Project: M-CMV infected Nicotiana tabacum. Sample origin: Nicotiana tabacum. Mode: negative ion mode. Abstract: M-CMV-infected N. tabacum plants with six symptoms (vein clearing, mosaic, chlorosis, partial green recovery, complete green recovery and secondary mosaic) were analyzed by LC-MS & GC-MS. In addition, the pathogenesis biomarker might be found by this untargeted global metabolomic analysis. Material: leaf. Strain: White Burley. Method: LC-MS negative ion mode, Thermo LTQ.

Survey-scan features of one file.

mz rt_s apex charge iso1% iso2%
424.6 360 2.4e3 - - -
498.6 360 1.7e3 - - -
425.5 360 1.5e3 - - -
935.2 360 1.2e3 - - -
890.5 360 9.9e2 - - -
221.1 360 9.7e2 - - -
886.9 361 4.1e3 - - -
805.7 361 4.0e3 - - -
242.4 361 3.1e3 - - -
431.5 361 3.1e3 1 36 -
109.0 361 2.7e3 - - -
371.4 361 2.6e3 - - -
575.4 361 2.4e3 - - -
637.2 361 2.3e3 - - -
190.3 361 2.2e3 - - -
188.2 361 1.9e3 - - -
906.2 361 1.7e3 - - -
933.7 361 1.3e3 - - -
160.2 361 1.2e3 - - -
706.6 361 1.0e3 - - -
973.0 361 9.3e2 - - -
215.2 361 8.3e2 - - -
374.6 361 4.3e3 - - -
732.7 361 4.0e3 - - -
356.7 361 3.6e3 - - -
388.9 361 3.0e3 - - -
929.5 361 2.3e3 - - -
710.5 361 2.2e3 - - -
735.8 361 1.8e3 - - -
735.0 361 1.2e3 - - -
321.3 361 7.0e2 - - -
395.9 362 1.9e3 - - -
642.7 362 1.5e3 - - -
328.6 362 1.5e3 - - -
886.5 362 1.5e3 - - -
597.6 362 1.3e3 - - -
903.5 362 1.2e3 - - -
291.5 362 1.2e3 - - -
231.2 362 1.1e3 - - -
891.5 362 1.0e3 - - -
982.4 362 9.4e2 - - -
882.5 362 8.6e2 - - -
427.4 362 8.5e2 - - -
351.7 362 4.6e3 - - -
349.6 362 4.1e3 - - -
394.3 362 2.2e3 - - -
474.8 362 1.9e3 - - -
951.6 362 1.8e3 - - -
336.6 362 1.6e3 - - -
259.3 362 1.4e3 - - -
650.8 362 1.4e3 - - -
377.2 362 9.8e2 - - -
579.5 362 9.7e2 - - -
865.6 362 9.2e2 - - -
726.7 362 8.4e2 - - -
303.4 362 7.1e2 - - -
144.3 363 3.4e3 - - -
389.1 363 3.2e3 - - -
415.4 363 2.0e3 - - -
625.1 363 1.0e3 - - -
678.7 363 9.1e2 - - -
756.5 363 7.9e2 - - -
637.6 363 2.7e3 - - -
278.4 363 2.4e3 - - -
381.5 363 1.9e3 - - -
567.5 363 1.8e3 - - -
396.6 363 1.7e3 - - -
341.5 363 1.7e3 - - -
506.8 363 1.6e3 - - -
892.5 363 1.4e3 - - -
385.4 363 1.4e3 - - -
251.2 363 1.3e3 - - -
656.4 363 1.2e3 - - -
534.8 363 1.0e3 - - -
600.6 363 8.8e2 - - -
88.1 364 2.5e3 - - -
967.5 364 2.2e3 - - -
943.1 364 2.1e3 - - -
104.0 364 1.9e3 - - -
954.4 364 1.8e3 - - -
706.7 364 1.1e3 - - -
439.5 364 1.1e3 - - -
850.6 364 9.0e2 - - -
214.3 364 8.1e2 - - -
664.8 364 3.3e3 - - -
393.4 364 2.5e3 - - -
752.9 364 2.2e3 - - -
930.6 364 1.5e3 1 76 -
577.6 364 1.3e3 - - -
685.9 364 1.2e3 - - -
354.6 364 9.7e2 - - -
547.7 364 8.9e2 - - -
521.6 364 8.2e2 - - -
687.7 364 1.9e3 - - -
643.4 364 1.6e3 - - -
685.1 364 1.6e3 - - -
899.6 364 1.6e3 - - -
768.8 364 1.3e3 - - -
465.5 364 1.2e3 - - -
607.7 364 1.0e3 - - -
922.1 365 3.3e3 - - -
636.9 365 2.6e3 - - -
172.4 365 2.6e3 - - -
452.6 365 2.0e3 - - -
970.6 365 1.7e3 - - -
681.4 365 1.7e3 - - -
969.6 365 1.7e3 - - -
376.4 365 1.5e3 - - -
769.7 365 1.4e3 - - -
891.8 365 1.4e3 - - -
387.3 365 1.1e3 - - -
675.9 365 1.1e3 - - -
902.4 365 9.1e2 - - -
555.7 365 8.7e2 - - -
335.4 365 7.3e2 - - -
655.0 365 4.3e3 1 62 -
703.7 365 3.8e3 - - -
920.5 365 2.7e3 1 57 -
836.8 365 2.0e3 - - -
515.5 365 1.7e3 - - -
625.4 365 1.5e3 - - -
505.5 365 1.4e3 - - -
235.2 365 1.4e3 - - -
507.5 365 1.2e3 - - -
394.9 366 4.0e3 - - -
351.3 366 2.2e3 - - -
94.0 366 1.9e3 - - -
449.5 366 1.6e3 - - -
635.5 366 1.2e3 - - -
365.4 366 1.1e3 - - -
225.4 366 9.9e2 - - -
912.6 366 4.8e3 1 50 -
655.6 366 4.6e3 1 29 -
837.3 366 3.0e3 - - -
803.7 366 3.0e3 - - -
858.8 366 2.3e3 - - -
943.5 366 2.1e3 1 52 -
952.7 366 1.7e3 - - -
664.0 366 1.5e3 - - -
883.6 366 1.3e3 - - -
620.9 366 1.3e3 - - -
827.9 366 1.2e3 - - -
658.5 366 1.2e3 - - -
538.6 366 1.1e3 - - -
326.4 366 1.1e3 - - -
130.0 366 8.8e2 - - -
666.9 367 4.0e3 - - -
853.6 367 3.1e3 - - -
389.6 367 2.0e3 - - -
897.8 367 1.9e3 - - -
784.6 367 1.8e3 1 56 -
856.5 367 1.5e3 - - -
915.7 367 1.5e3 - - -
889.5 367 1.4e3 - - -
621.7 367 1.2e3 - - -
607.6 367 1.2e3 - - -
501.5 367 1.1e3 - - -
869.5 367 1.1e3 - - -
878.8 367 1.0e3 - - -
799.7 367 1.0e3 - - -
986.0 367 8.1e2 - - -
912.4 367 3.4e3 1 71 -
409.5 367 3.3e3 - - -
641.7 367 3.3e3 - - -
701.8 367 3.0e3 1 65 -
797.6 367 2.5e3 - - -
226.3 367 2.2e3 - - -
577.4 367 1.9e3 - - -
825.7 367 1.9e3 1 58 -
474.6 367 1.7e3 - - -
170.1 367 1.6e3 - - -
855.7 367 1.4e3 - - -
983.1 367 1.3e3 - - -
597.6 367 1.3e3 - - -
623.7 367 1.2e3 - - -
973.7 367 1.2e3 - - -
640.6 367 1.2e3 - - -
980.7 367 1.1e3 - - -
605.6 367 8.7e2 - - -
391.4 367 8.5e2 - - -
191.1 367 8.1e2 - - -
904.6 367 7.9e2 - - -
994.2 367 7.7e2 - - -
367.5 367 4.2e3 1 30 -
669.6 367 2.8e3 - - -
106.2 367 2.5e3 - - -
911.4 367 2.2e3 - - -
595.0 367 1.8e3 - - -
692.9 367 1.6e3 - - -
933.3 367 1.4e3 - - -
727.7 367 1.4e3 - - -
756.7 367 1.3e3 - - -
411.5 367 1.3e3 - - -
624.8 367 1.3e3 - - -
977.6 367 9.8e2 - - -
689.7 367 8.9e2 - - -
610.5 367 7.7e2 - - -
770.7 367 6.9e2 - - -
237.2 367 5.6e2 - - -
852.2 368 2.7e3 1 69 -
642.9 368 2.2e3 - - -
337.5 368 2.2e3 - - -
910.9 368 2.0e3 - - -
410.5 368 1.8e3 - - -
553.4 368 1.6e3 - - -
295.4 368 1.3e3 - - -
678.9 368 1.1e3 - - -
521.7 368 8.2e2 - - -
307.4 368 6.5e2 - - -
838.4 368 3.1e3 1 65 25
953.1 368 2.1e3 - - -
801.6 368 2.1e3 - - -
535.7 368 1.7e3 - - -
957.5 368 1.3e3 - - -
901.8 368 1.3e3 - - -
851.2 368 9.7e2 - - -
482.7 368 7.4e2 - - -
509.5 368 4.9e2 - - -
397.6 369 1.9e3 - - -
182.3 369 1.8e3 - - -
90.1 369 1.5e3 - - -
189.1 369 1.4e3 - - -
827.5 369 9.9e2 - - -
608.7 369 8.7e2 - - -
829.6 369 1.7e3 - - -
892.4 369 1.6e3 - - -
865.4 369 1.4e3 1 61 -
676.7 369 1.3e3 - - -
651.4 369 1.3e3 - - -
294.3 369 1.2e3 - - -
933.8 369 1.1e3 - - -
894.9 369 9.3e2 - - -
707.7 370 4.3e3 - - -
837.7 370 2.7e3 - - -
726.8 370 1.7e3 - - -
703.7 370 1.6e3 - - -
729.6 370 1.3e3 - - -
699.6 370 1.2e3 - - -
811.8 370 9.9e2 - - -
309.3 370 9.7e2 - - -
398.7 370 9.0e2 - - -
691.7 370 8.6e2 - - -
769.6 370 7.7e2 - - -
653.6 370 1.5e3 - - -
200.2 370 1.3e3 - - -
822.4 370 1.2e3 - - -
132.0 370 7.3e2 - - -
196.2 370 6.0e2 - - -
851.7 371 2.1e3 - - -
134.2 371 1.9e3 - - -
802.7 371 1.7e3 - - -
903.5 371 1.5e3 - - -
950.6 371 1.1e3 - - -
201.2 371 9.5e2 - - -
394.0 371 9.2e2 - - -
280.4 371 4.6e3 - - -
942.4 371 3.3e3 - - -
782.7 371 2.4e3 - - -
666.8 371 2.3e3 - - -
698.7 371 1.8e3 - - -
965.7 371 1.3e3 1 92 -
893.7 371 1.1e3 - - -
506.7 371 1.0e3 - - -
267.3 371 7.3e2 - - -
697.7 372 2.4e3 - - -
859.0 372 2.0e3 - - -
867.6 372 1.2e3 - - -
611.5 372 1.2e3 - - -
944.2 372 1.2e3 1 84 -
270.5 372 1.1e3 - - -
948.9 372 9.0e2 - - -
896.0 372 8.2e2 - - -
711.6 372 2.4e3 - - -
870.7 372 1.6e3 - - -
609.1 372 1.5e3 - - -
947.5 372 1.5e3 - - -
315.0 372 8.4e2 - - -
687.8 372 7.1e2 - - -
887.3 373 4.6e3 1 63 -
869.0 373 2.9e3 - - -
891.4 373 2.8e3 - - -
381.5 373 2.5e3 - - -
391.2 373 2.1e3 - - -
393.0 373 2.1e3 - - -
420.8 373 1.9e3 - - -
685.7 373 1.9e3 - - -
721.7 373 1.8e3 - - -
885.4 373 1.6e3 - - -
625.4 373 1.4e3 - - -
349.4 373 1.4e3 - - -
354.9 373 1.4e3 - - -
952.6 373 1.3e3 - - -
977.4 373 1.2e3 - - -
235.2 373 1.2e3 - - -
979.7 373 1.1e3 - - -
505.7 373 1.1e3 - - -
677.8 373 1.0e3 - - -
547.5 373 9.9e2 - - -
836.7 373 9.2e2 - - -
399.0 373 9.1e2 - - -
972.8 373 8.8e2 - - -
261.3 373 7.4e2 - - -
313.4 373 7.0e2 - - -
891.0 373 3.6e3 - - -
325.4 373 3.5e3 - - -
367.3 373 3.4e3 - - -
662.7 373 3.4e3 - - -
674.8 373 3.1e3 - - -
265.3 373 2.8e3 - - -
369.4 373 1.9e3 - - -
415.2 373 1.8e3 - - -
513.3 373 1.8e3 - - -
889.8 373 1.6e3 - - -
620.9 373 1.6e3 - - -
391.9 373 1.5e3 - - -
954.4 373 1.5e3 - - -
679.5 373 1.3e3 - - -
493.5 373 1.2e3 - - -
963.7 373 1.0e3 - - -
727.7 373 1.0e3 - - -
451.6 373 7.6e2 - - -
683.7 373 4.5e3 1 63 -
675.6 373 4.5e3 - - -
714.6 373 3.9e3 1 52 -
733.7 373 3.5e3 1 57 -
744.8 373 2.9e3 - - -
889.1 373 2.9e3 - - -
365.2 373 2.3e3 - - -
730.7 373 2.1e3 - - -
168.1 373 1.9e3 - - -
681.7 373 1.8e3 - - -
820.7 373 1.7e3 - - -
958.3 373 1.5e3 - - -
301.3 373 1.5e3 - - -
824.4 373 1.2e3 - - -
705.7 373 1.2e3 - - -
501.5 373 1.1e3 - - -
231.0 373 1.1e3 - - -
921.1 373 1.0e3 - - -
706.7 373 9.7e2 - - -
154.1 373 8.8e2 - - -
416.6 373 8.7e2 - - -
899.5 373 6.4e2 - - -
935.3 374 3.2e3 - - -
326.4 374 1.9e3 - - -
628.8 374 1.6e3 - - -
742.7 374 1.2e3 - - -
756.5 374 1.2e3 - - -
871.7 374 1.2e3 - - -
656.7 374 1.2e3 - - -
971.8 374 1.1e3 - - -
982.9 374 7.9e2 - - -
496.4 374 7.0e2 - - -
869.8 374 2.6e3 - - -
930.5 374 1.6e3 - - -
400.3 374 1.4e3 - - -
806.5 374 1.4e3 - - -
627.7 374 1.3e3 - - -
653.7 374 1.2e3 - - -
905.6 374 1.0e3 1 72 -
686.6 374 9.0e2 - - -
337.4 374 8.4e2 - - -
964.6 374 6.6e2 - - -
752.8 375 3.8e3 - - -
713.6 375 3.2e3 - - -
355.5 375 2.9e3 - - -
869.6 375 2.7e3 - - -
722.9 375 2.2e3 - - -
114.2 375 1.6e3 - - -
801.0 375 1.1e3 - - -
980.7 375 9.4e2 - - -
491.6 375 7.5e2 - - -
961.5 375 7.3e2 - - -
946.6 375 7.1e2 - - -
85.1 375 1.3e3 - - -
910.5 375 1.1e3 - - -
376.9 375 7.5e2 - - -
419.6 375 6.2e2 - - -
242.9 376 3.8e3 - - -
402.1 376 1.5e3 - - -
477.2 376 8.8e2 - - -
174.1 376 8.1e2 - - -
448.8 376 7.2e2 - - -
206.4 376 5.2e2 - - -
228.9 376 4.4e3 - - -
356.4 376 2.7e3 - - -
282.5 376 1.3e3 - - -
468.7 376 6.6e2 - - -
356.8 377 3.4e3 1 20 -
370.8 377 1.8e3 - - -
362.8 377 7.8e2 - - -
390.0 377 7.1e2 - - -
436.9 377 5.7e2 - - -
250.4 377 2.0e3 - - -
128.1 377 1.6e3 - - -
286.8 377 1.2e3 - - -
314.8 377 1.2e3 - - -
498.7 377 7.9e2 - - -
612.9 377 7.6e2 - - -
989.1 377 5.7e2 - - -
